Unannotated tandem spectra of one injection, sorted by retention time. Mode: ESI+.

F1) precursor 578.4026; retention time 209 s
165.9858 , 77
208.0255 , 104
215.0818 , 83
216.1281 , 83
256.2201 , 95
271.2054 , 89
288.0225 , 83
337.1092 , 270
338.1187 , 86
348.1088 , 95
365.0034 , 80
365.1360 , 123
375.0937 , 86
391.0011 , 77
445.1616 , 80
447.0828 , 120
462.2631 , 80
508.9271 , 89
515.5044 , 83
561.4106 , 110
575.7727 , 86
578.3991 , 1000

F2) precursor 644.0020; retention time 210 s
149.0584 , 1000
174.0542 , 365
175.0953 , 486
207.0651 , 324
213.1062 , 365
264.1757 , 500
277.0909 , 338
350.0450 , 324
409.1009 , 365
414.9531 , 405
423.0459 , 338
456.0281 , 324
495.7440 , 351
525.0313 , 338
529.2928 , 338
573.2454 , 486
599.3609 , 365
609.2397 , 392
639.2971 , 378
641.0167 , 783
641.3430 , 554
641.7580 , 513

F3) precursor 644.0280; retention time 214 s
133.0824 , 351
149.0620 , 1000
212.8994 , 365
235.1358 , 392
246.1419 , 378
276.0016 , 351
315.1681 , 487
330.1871 , 365
337.0988 , 351
344.9416 , 419
475.2593 , 419
479.2505 , 743
495.1303 , 405
498.0102 , 338
523.3496 , 378
530.6057 , 446
536.0056 , 365
542.3209 , 365
556.5097 , 338
602.0249 , 703
641.0078 , 595
641.2639 , 338

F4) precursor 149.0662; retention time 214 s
84.9572 , 44
88.0766 , 49
105.0329 , 1000
106.0312 , 80
121.9902 , 62
130.0515 , 44
130.0878 , 41
132.0087 , 47
132.0585 , 93

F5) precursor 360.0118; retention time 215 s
99.0780 , 57
126.0230 , 93
133.0283 , 72
149.0554 , 125
159.0259 , 51
163.0241 , 69
163.0461 , 78
163.0749 , 1000
164.0572 , 78
179.0663 , 57
208.8121 , 87
211.1485 , 60
213.0977 , 72
233.1283 , 96
245.0861 , 57
254.9648 , 54
275.0801 , 72
309.0829 , 78
313.1215 , 113
320.0815 , 96
352.8865 , 66
358.1195 , 104

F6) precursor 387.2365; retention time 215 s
107.0464 , 86
115.9590 , 93
149.0586 , 86
176.0147 , 138
178.9973 , 86
182.0478 , 101
186.9690 , 112
195.1118 , 116
197.0097 , 93
227.0863 , 86
269.0070 , 90
288.9589 , 97
304.1309 , 101
334.7932 , 104
345.0809 , 127
353.0422 , 93
353.2363 , 93
368.6801 , 90
371.2662 , 86
385.1924 , 116
385.2944 , 198
387.2361 , 1000

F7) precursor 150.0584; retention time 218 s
95.0473 , 148
104.0083 , 57
105.0323 , 940
106.0332 , 95
121.0203 , 73
132.0042 , 69
137.0546 , 101
140.0332 , 98
144.9868 , 63
150.0620 , 1000

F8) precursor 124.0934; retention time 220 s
80.0580 , 808
105.0343 , 1000
114.9690 , 769
115.0177 , 923

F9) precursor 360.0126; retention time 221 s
97.0889 , 71
105.0330 , 62
105.0752 , 80
154.9672 , 80
163.0759 , 1000
164.0789 , 94
164.9859 , 74
165.0528 , 62
195.1228 , 62
255.0917 , 71
258.0648 , 74
271.1464 , 68
282.0855 , 82
290.9995 , 68
295.1407 , 68
297.1100 , 65
299.0339 , 74
303.0146 , 82
309.0450 , 97
317.1878 , 91
319.1398 , 77
358.2705 , 80

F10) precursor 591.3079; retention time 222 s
120.0898 , 117
149.0615 , 93
180.0952 , 76
204.1080 , 90
211.1201 , 76
269.1006 , 82
310.0998 , 82
337.0952 , 197
342.0768 , 90
343.1664 , 1000
344.1707 , 142
434.2131 , 82
455.9801 , 79
466.2402 , 104
470.1791 , 87
471.0844 , 123
486.1856 , 79
487.6779 , 82
503.3083 , 93
506.7478 , 142
589.3058 , 560
591.3121 , 451

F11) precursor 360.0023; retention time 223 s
91.0536 , 66
105.0313 , 143
110.0708 , 64
126.1012 , 46
131.0742 , 44
139.9808 , 66
163.0734 , 1000
164.0784 , 184
169.0961 , 44
181.0409 , 57
187.0807 , 77
196.1374 , 44
231.0240 , 61
271.1349 , 70
285.0077 , 81
287.1077 , 53
287.9980 , 59
288.8920 , 44
314.8033 , 48
328.0117 , 53
342.1837 , 50
349.0262 , 53

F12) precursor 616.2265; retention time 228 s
212.9154 , 448
243.9389 , 688
245.9342 , 1000
246.9184 , 831
247.9334 , 735
267.9398 , 481
269.9407 , 444
274.9303 , 386
287.9452 , 562
289.9425 , 857
309.9489 , 390
311.9443 , 393
329.9612 , 430
331.9521 , 688
349.9586 , 420
351.9571 , 434
393.9710 , 525
413.9751 , 539
455.9885 , 485
475.9886 , 407
540.0025 , 949
558.0175 , 604

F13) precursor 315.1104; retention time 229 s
105.0346 , 140
149.0593 , 1000
150.0639 , 103

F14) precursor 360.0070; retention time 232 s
79.0517 , 119
105.0342 , 145
133.1010 , 50
143.0731 , 48
163.0745 , 1000
164.0786 , 229
189.0051 , 54
212.9362 , 62
215.0656 , 42
219.0120 , 40
242.0630 , 58
247.9209 , 46
252.7226 , 48
257.0554 , 83
271.0069 , 68
286.1355 , 44
286.9590 , 46
288.0703 , 44
288.2852 , 40
358.3030 , 60

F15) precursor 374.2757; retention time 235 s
93.0695 , 59
119.0837 , 63
121.1028 , 48
133.0942 , 42
149.0582 , 48
159.1064 , 40
187.1458 , 56
199.1469 , 50
207.1356 , 55
209.1290 , 47
213.1618 , 97
221.1469 , 43
245.1516 , 50
247.1654 , 81
259.1671 , 43
337.2537 , 109
355.2621 , 1000
356.2678 , 300
357.2693 , 45
374.2792 , 91

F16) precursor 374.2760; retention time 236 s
149.0585 , 71
159.1143 , 71
161.1298 , 72
171.1172 , 41
173.1311 , 77
187.1480 , 50
241.1958 , 52
245.1531 , 63
247.1681 , 67
261.1830 , 40
313.2161 , 48
314.2172 , 41
338.2611 , 60
349.0057 , 71
355.1996 , 70
355.2628 , 1000
356.2639 , 271
357.2655 , 60
358.0054 , 77
374.2737 , 111

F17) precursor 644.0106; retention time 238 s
149.0566 , 142
177.0522 , 91
197.0123 , 64
215.0191 , 93
294.3348 , 89
297.0556 , 58
314.0202 , 60
387.4503 , 58
434.3535 , 62
452.3364 , 60
453.4870 , 68
462.1202 , 58
519.1509 , 56
523.1934 , 58
523.7788 , 62
532.5123 , 56
583.2370 , 56
606.1546 , 78
641.0359 , 60
641.3870 , 105
641.5027 , 64
644.0107 , 1000

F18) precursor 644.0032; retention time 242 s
149.0622 , 80
166.0906 , 117
219.0135 , 71
273.0930 , 97
303.0292 , 103
326.1144 , 77
337.1068 , 74
354.0822 , 80
370.1659 , 88
379.9976 , 71
500.8707 , 85
502.1100 , 77
536.0534 , 77
564.9094 , 68
578.9407 , 68
613.1662 , 88
641.3464 , 74
641.4999 , 108
641.7128 , 100
641.9650 , 85
642.2499 , 77
644.0089 , 1000

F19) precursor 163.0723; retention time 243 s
83.0469 , 72
105.0331 , 245
112.0390 , 75
112.9891 , 63
123.0440 , 84
138.0310 , 113
139.9762 , 51
163.0733 , 1000

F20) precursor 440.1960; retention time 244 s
145.0289 , 308
149.0616 , 69
176.8577 , 52
177.0537 , 1000
178.0580 , 211
210.0461 , 46
215.0188 , 57
244.9118 , 67
263.0677 , 64
265.1577 , 78
266.0964 , 64
291.0922 , 58
291.1436 , 111
292.0750 , 70
293.0727 , 46
325.1053 , 146
326.1032 , 87
343.0918 , 46
351.0738 , 52
413.2017 , 52
415.4783 , 54
417.1043 , 63

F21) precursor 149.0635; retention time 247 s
105.0338 , 1000
107.0333 , 85
129.9589 , 45
130.0866 , 62

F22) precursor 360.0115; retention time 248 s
81.0702 , 80
83.0878 , 50
85.0300 , 101
105.0334 , 168
137.1316 , 63
149.0554 , 47
155.1394 , 54
163.0767 , 1000
167.0666 , 48
175.0965 , 48
195.0846 , 56
195.9960 , 60
211.9690 , 73
241.2088 , 43
266.9492 , 50
284.0908 , 47
299.1882 , 76
318.1400 , 47
332.0694 , 45
340.2390 , 47
348.1092 , 58
358.2619 , 298

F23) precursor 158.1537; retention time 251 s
102.0919 , 287
106.9918 , 46
135.9464 , 52
140.9605 , 90
158.1519 , 1000

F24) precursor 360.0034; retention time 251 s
82.0668 , 92
95.0861 , 73
97.0322 , 102
105.0350 , 175
155.1428 , 102
158.1028 , 73
163.0719 , 1000
176.0772 , 83
207.1080 , 92
209.1543 , 111
213.0238 , 92
214.0885 , 92
228.1826 , 86
241.0922 , 86
253.9783 , 99
288.0712 , 83
308.1071 , 96
339.0851 , 99
341.2474 , 150
341.7268 , 89
355.9576 , 182
358.2655 , 268

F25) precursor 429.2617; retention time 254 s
86.0976 , 30
127.0688 , 27
169.9536 , 25
178.0185 , 30
183.1168 , 32
190.0365 , 24
194.1056 , 35
207.1017 , 32
207.1453 , 27
230.1214 , 25
233.1826 , 31
241.1933 , 26
261.0487 , 28
263.0905 , 25
291.1279 , 35
312.3081 , 30
355.2495 , 32
364.1093 , 25
394.2522 , 31
427.2025 , 37
427.2839 , 25
429.2613 , 1000

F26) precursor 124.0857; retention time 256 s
84.9638 , 86
122.0210 , 58
124.0879 , 1000

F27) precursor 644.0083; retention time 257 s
141.0120 , 81
144.0721 , 84
147.1183 , 76
177.0600 , 201
237.1135 , 95
305.1496 , 100
315.1154 , 81
333.2048 , 92
337.0972 , 106
345.0484 , 144
356.8744 , 108
361.7929 , 76
436.6813 , 87
438.5211 , 108
474.2218 , 84
545.3154 , 84
573.8936 , 92
589.3242 , 79
602.0099 , 92
602.3110 , 87
630.9067 , 76
644.0151 , 1000

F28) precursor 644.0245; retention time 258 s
89.0499 , 508
141.0169 , 444
149.0578 , 444
165.0538 , 603
177.0540 , 667
178.0549 , 429
222.9581 , 429
237.1139 , 444
323.1214 , 492
329.1690 , 603
337.1064 , 619
382.3220 , 460
387.2420 , 556
399.3295 , 508
403.1451 , 413
429.9674 , 444
452.0779 , 476
519.0750 , 444
580.2162 , 476
602.0652 , 476
621.6562 , 492
641.0044 , 1000

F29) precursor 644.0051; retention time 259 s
146.0919 , 109
149.0959 , 105
176.9566 , 102
207.1805 , 102
238.9278 , 116
297.1488 , 105
334.0874 , 129
336.8259 , 129
337.1062 , 395
370.9276 , 105
411.3529 , 136
431.3181 , 129
459.2939 , 126
556.7231 , 109
567.2745 , 109
571.0363 , 139
575.3592 , 136
622.0177 , 129
635.2007 , 116
641.0016 , 126
641.9678 , 109
644.0104 , 1000

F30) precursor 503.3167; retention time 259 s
99.9903 , 48
117.0581 , 63
129.0958 , 54
136.0100 , 56
147.0434 , 48
195.1927 , 56
230.9977 , 50
236.8979 , 69
296.9827 , 56
307.7369 , 73
347.0173 , 52
367.2580 , 62
407.0625 , 58
408.2028 , 60
416.8919 , 63
425.8676 , 52
426.0519 , 52
453.1102 , 65
476.3701 , 50
488.2220 , 56
498.5531 , 50
503.3206 , 1000

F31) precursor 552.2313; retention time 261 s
107.0929 , 110
296.1221 , 136
337.1046 , 139
337.1612 , 117
349.0619 , 155
359.2286 , 110
395.2306 , 511
396.2321 , 126
413.2343 , 722
414.2387 , 275
431.2518 , 175
432.2463 , 175
454.0167 , 152
454.2838 , 133
493.1915 , 340
494.2003 , 126
511.2049 , 450
512.2075 , 152
529.2121 , 1000
530.2236 , 162
531.2227 , 207
550.2929 , 139

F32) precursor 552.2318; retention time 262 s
173.1350 , 168
190.1652 , 122
312.9326 , 108
337.0931 , 111
338.1060 , 114
342.0264 , 127
393.2234 , 98
395.2303 , 287
413.2377 , 480
414.2508 , 133
431.2049 , 133
431.2474 , 276
438.2870 , 92
472.3071 , 106
491.4230 , 95
493.1874 , 233
494.2033 , 263
497.1783 , 92
511.2002 , 439
529.1714 , 176
529.2148 , 1000
530.2180 , 179

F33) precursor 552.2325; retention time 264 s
154.9328 , 79
161.1319 , 96
231.0703 , 79
337.1017 , 89
349.0614 , 87
361.0663 , 75
395.2231 , 234
396.2191 , 113
413.2357 , 454
414.2367 , 245
431.2450 , 305
432.2482 , 175
493.1913 , 322
494.1988 , 75
502.0830 , 66
511.1970 , 286
512.2040 , 113
526.8696 , 68
529.1420 , 75
529.2158 , 1000
530.2250 , 354
531.2056 , 126

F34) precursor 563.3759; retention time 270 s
136.0068 , 32
283.1057 , 35
286.9893 , 31
297.1140 , 40
337.1005 , 110
338.1197 , 37
381.2045 , 42
417.0727 , 31
428.2198 , 45
443.2411 , 40
449.1214 , 38
456.2300 , 40
460.0085 , 35
485.0137 , 32
502.0441 , 32
504.0244 , 37
513.2186 , 36
545.1776 , 47
545.3555 , 52
553.5506 , 42
561.3618 , 58
563.3768 , 1000

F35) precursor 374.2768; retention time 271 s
145.1004 , 43
159.1163 , 54
171.1170 , 47
199.1484 , 41
213.1637 , 69
227.1776 , 46
239.1785 , 97
245.1527 , 74
254.2033 , 65
337.2508 , 57
355.2628 , 1000
356.2660 , 291
374.2769 , 95

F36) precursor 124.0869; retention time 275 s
123.0230 , 42
123.0949 , 188
123.9688 , 55
124.0224 , 69
124.0874 , 1000

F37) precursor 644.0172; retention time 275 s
125.0292 , 585
184.1682 , 610
231.1201 , 731
240.0685 , 707
287.1478 , 707
293.2223 , 756
298.0656 , 707
302.9500 , 707
327.1516 , 585
337.1040 , 878
360.2435 , 854
405.8535 , 634
418.0257 , 781
452.1803 , 683
530.5079 , 610
532.9855 , 1000
542.0021 , 683
547.3200 , 683
550.6616 , 781
565.2344 , 731
617.9640 , 634
641.0001 , 707

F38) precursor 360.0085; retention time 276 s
95.0507 , 83
105.0307 , 137
120.0891 , 80
149.0660 , 66
160.1218 , 88
163.0741 , 1000
164.8978 , 162
180.0097 , 54
203.0837 , 91
217.1185 , 74
219.9903 , 77
229.2009 , 66
239.1636 , 60
268.2164 , 77
278.1094 , 80
290.2208 , 48
294.0960 , 74
307.9812 , 57
337.1957 , 60
343.0050 , 51
352.1996 , 63
358.1594 , 57

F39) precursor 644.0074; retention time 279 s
119.9929 , 69
177.0591 , 69
317.0026 , 77
330.2082 , 72
331.6717 , 74
334.0997 , 194
337.1055 , 133
337.2097 , 92
373.2206 , 66
412.0813 , 69
439.2892 , 72
483.5611 , 87
508.0698 , 87
522.5457 , 77
570.2568 , 92
572.0343 , 79
576.5348 , 69
597.2947 , 92
620.3823 , 82
633.3049 , 77
641.0167 , 97
644.0087 , 1000

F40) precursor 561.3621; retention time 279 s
123.0784 , 65
142.9390 , 88
159.1271 , 78
167.0281 , 68
208.0510 , 65
243.0169 , 80
243.2305 , 98
249.1647 , 65
303.8942 , 68
327.0822 , 68
332.0654 , 73
337.1060 , 131
367.3398 , 156
380.9478 , 78
387.3253 , 70
467.2649 , 95
496.0048 , 138
523.2927 , 83
542.2596 , 85
543.3603 , 78
546.6737 , 73
561.3606 , 1000

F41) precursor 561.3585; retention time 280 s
111.0945 , 74
160.9932 , 103
164.9202 , 68
168.0068 , 63
184.0714 , 66
231.2492 , 76
256.2018 , 84
299.2313 , 66
324.9700 , 66
325.6723 , 111
337.1011 , 82
367.3374 , 95
374.0267 , 84
400.0751 , 61
411.6972 , 82
450.4822 , 71
467.2651 , 153
479.3170 , 79
517.0010 , 63
522.0128 , 134
546.2748 , 100
561.3588 , 1000

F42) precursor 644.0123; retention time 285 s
149.0602 , 121
197.0762 , 83
250.0577 , 83
260.0460 , 80
304.0671 , 89
308.1032 , 92
315.0565 , 89
315.1192 , 121
329.1565 , 78
337.0962 , 121
338.1082 , 106
377.0673 , 80
387.0120 , 66
434.9990 , 66
453.9576 , 69
459.1539 , 83
464.5190 , 101
568.8096 , 78
613.9935 , 86
633.3098 , 69
641.5254 , 80
644.0089 , 1000

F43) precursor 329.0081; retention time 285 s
98.9858 , 151
105.0302 , 93
119.0899 , 66
120.9880 , 98
149.0288 , 66
149.0596 , 1000
159.0647 , 58
169.0664 , 61
171.0798 , 61
174.9877 , 127
176.9859 , 127
218.0438 , 66
226.9025 , 58
275.2064 , 93
281.1202 , 69
281.9577 , 64
291.0838 , 61
306.9808 , 58
311.1943 , 72
326.9205 , 64
327.1746 , 69
327.2666 , 64

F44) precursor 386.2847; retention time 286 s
83.0848 , 79
85.0331 , 76
109.1003 , 115
121.9527 , 61
134.0124 , 57
183.1686 , 57
190.0183 , 57
201.1643 , 61
223.9271 , 64
243.1725 , 57
295.9373 , 57
298.8925 , 66
309.1665 , 69
332.1008 , 111
342.9106 , 93
342.9524 , 74
343.7645 , 69
350.2080 , 86
369.2187 , 69
371.1787 , 61
384.3491 , 96
386.2864 , 1000

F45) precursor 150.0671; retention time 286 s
95.0478 , 91
105.0332 , 1000
128.0146 , 78
146.0084 , 71
150.0656 , 571

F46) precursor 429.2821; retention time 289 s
85.0273 , 74
139.0744 , 65
164.0418 , 63
165.0881 , 68
177.0898 , 68
215.0220 , 125
232.0842 , 68
242.0527 , 82
257.1974 , 79
298.1432 , 82
310.1497 , 74
313.0901 , 60
327.1549 , 71
360.2504 , 74
383.3274 , 76
384.0242 , 63
385.1527 , 101
387.0532 , 93
406.0034 , 74
413.2987 , 120
427.1036 , 98
429.2811 , 1000

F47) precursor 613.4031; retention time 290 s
99.0771 , 112
117.0895 , 122
149.0588 , 91
161.1286 , 89
163.1467 , 79
175.1370 , 122
177.0312 , 91
190.1703 , 91
244.2182 , 76
283.7700 , 76
337.1035 , 84
365.3227 , 277
366.3257 , 114
383.3305 , 1000
402.3409 , 104
409.0546 , 107
464.0731 , 84
510.1880 , 96
595.3807 , 132
599.4348 , 155
600.4445 , 135
611.0878 , 99

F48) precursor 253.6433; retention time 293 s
86.9570 , 128
95.0836 , 79
133.1027 , 97
135.1164 , 79
155.1112 , 110
159.1156 , 135
161.1012 , 103
168.0822 , 97
172.0922 , 117
182.0924 , 110
197.1081 , 107
199.0602 , 83
201.9409 , 131
206.1118 , 179
215.1230 , 155
224.1233 , 1000
224.2375 , 117
233.1283 , 538
239.1217 , 100
241.0586 , 93
242.1324 , 107
252.1267 , 183

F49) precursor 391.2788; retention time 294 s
145.0992 , 47
159.1181 , 113
161.1304 , 69
185.1333 , 65
199.1462 , 41
223.1453 , 48
227.1832 , 43
319.2372 , 53
337.2532 , 344
338.2593 , 92
355.2628 , 1000
356.2687 , 269
357.2682 , 68
373.2712 , 561
374.2739 , 187

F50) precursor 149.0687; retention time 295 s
90.9044 , 45
105.0326 , 1000
132.9910 , 90

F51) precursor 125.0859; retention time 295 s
83.0599 , 239
84.0451 , 292
84.9625 , 1000
97.0695 , 212
123.1096 , 257

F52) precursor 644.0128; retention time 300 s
217.0508 , 64
243.0457 , 90
264.0312 , 74
306.9202 , 80
316.0199 , 115
337.0973 , 80
341.2046 , 115
343.1246 , 90
372.9861 , 74
399.0785 , 141
479.6814 , 70
482.2251 , 77
490.8551 , 67
517.2722 , 83
531.0325 , 87
569.1539 , 74
570.9695 , 90
577.1414 , 74
602.0380 , 70
604.0627 , 74
640.9932 , 151
644.0076 , 1000

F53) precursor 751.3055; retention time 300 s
159.0183 , 49
161.0578 , 73
185.8307 , 59
193.0732 , 44
238.1066 , 49
238.9719 , 68
255.0389 , 44
280.0840 , 44
337.0552 , 44
337.1047 , 206
340.8787 , 49
348.0613 , 56
437.1943 , 1000
438.1999 , 414
439.2084 , 48
548.5275 , 59
566.0129 , 53
620.0906 , 69
658.8723 , 44
692.9764 , 48
700.7562 , 46
728.0267 , 56

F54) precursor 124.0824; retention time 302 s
81.0697 , 367
83.0596 , 469
84.9609 , 1000
97.0763 , 469
102.9638 , 469
107.0651 , 571

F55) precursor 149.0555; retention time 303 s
105.0339 , 146
106.0368 , 32
116.1187 , 12
122.0723 , 12
130.0124 , 19
149.0591 , 1000

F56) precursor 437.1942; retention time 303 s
99.0361 , 41
120.0799 , 41
132.8832 , 42
157.0284 , 60
165.0763 , 48
233.0679 , 48
241.9465 , 41
243.0281 , 44
244.9809 , 51
257.1136 , 60
262.9946 , 56
271.0768 , 48
292.8950 , 41
303.1190 , 51
327.0965 , 55
375.8760 , 44
404.0246 , 74
404.4410 , 49
405.1667 , 53
417.0859 , 69
435.2701 , 67
437.1937 , 1000

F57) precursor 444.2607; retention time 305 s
355.1062 , 192
356.1117 , 58
371.1423 , 47
385.1663 , 50
399.1703 , 1000
400.1725 , 254
413.1859 , 86

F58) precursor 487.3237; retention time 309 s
86.0959 , 70
102.0999 , 77
105.0322 , 65
121.0988 , 75
147.0327 , 99
149.0564 , 72
173.0986 , 85
215.0237 , 99
220.0252 , 118
273.0545 , 89
276.1634 , 72
285.0632 , 104
293.0492 , 70
316.1120 , 77
404.9606 , 77
411.1983 , 92
429.2088 , 72
430.2031 , 77
448.2320 , 77
455.3504 , 75
465.2359 , 111
487.3239 , 1000

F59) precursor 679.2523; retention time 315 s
337.1030 , 526
338.1116 , 64
365.1349 , 1000
366.1423 , 221
677.4461 , 144

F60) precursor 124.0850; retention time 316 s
84.9634 , 122
124.0849 , 1000

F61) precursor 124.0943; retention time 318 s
84.9603 , 833
95.0930 , 833
107.0617 , 1000

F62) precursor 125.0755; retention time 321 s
84.0671 , 449
84.9584 , 913
102.0273 , 652
102.9704 , 710
107.0656 , 478
111.0355 , 1000
121.0020 , 377

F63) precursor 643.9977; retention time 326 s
171.0250 , 489
189.0168 , 467
189.0385 , 489
229.1127 , 556
267.0495 , 600
274.1160 , 666
277.9463 , 644
284.8816 , 489
294.1656 , 511
300.2898 , 578
313.2707 , 467
336.6681 , 688
337.1043 , 511
416.2714 , 578
467.9920 , 600
472.3344 , 511
497.2309 , 511
506.4778 , 666
534.0448 , 511
548.9115 , 756
587.1767 , 955
640.9926 , 1000

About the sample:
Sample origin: Homo sapiens
Acquired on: impact
Sample: clinical group: healthy; method: C18 reverse phase, ESI positive, Maxis Impact HD; time: day 0; material: feces; extract: ethanol-water (9:1)
Title: Malawi Legume Study
Accession: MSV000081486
